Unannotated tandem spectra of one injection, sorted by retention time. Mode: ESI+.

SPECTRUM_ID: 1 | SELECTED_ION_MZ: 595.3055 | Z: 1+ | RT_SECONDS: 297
#MZ, int
67.055, 17
81.070, 15
83.086, 15
93.070, 14
95.086, 23
107.086, 15
109.101, 20
125.096, 28
149.096, 21
195.100, 19
211.094, 17
227.127, 20
407.201, 14
595.306, 100

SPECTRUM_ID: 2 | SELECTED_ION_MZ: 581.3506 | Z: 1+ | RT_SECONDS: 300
#MZ, int
67.055, 65
81.070, 76
93.070, 50
95.086, 96
97.101, 67
105.070, 53
107.086, 100
109.101, 86
119.086, 50
121.101, 55
125.096, 86
133.101, 74
253.196, 59
267.120, 52

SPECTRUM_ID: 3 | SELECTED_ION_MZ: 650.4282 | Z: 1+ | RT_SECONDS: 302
#MZ, int
155.010, 5
159.117, 6
211.148, 15
253.195, 59
254.198, 11
281.189, 5
299.200, 100
300.203, 21
315.195, 13
317.210, 7
321.182, 8
333.203, 42
334.207, 11
335.219, 81

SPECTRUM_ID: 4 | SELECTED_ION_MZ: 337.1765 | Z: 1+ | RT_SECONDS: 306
#MZ, int
336.223, 1
337.177, 100
337.234, 11

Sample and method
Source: Mus musculus
Acquired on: Q Exactive
Study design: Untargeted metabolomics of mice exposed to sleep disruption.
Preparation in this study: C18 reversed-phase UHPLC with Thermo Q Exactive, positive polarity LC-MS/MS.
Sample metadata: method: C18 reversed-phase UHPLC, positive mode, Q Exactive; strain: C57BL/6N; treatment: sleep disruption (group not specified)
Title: ONR MouseStudy
MassIVE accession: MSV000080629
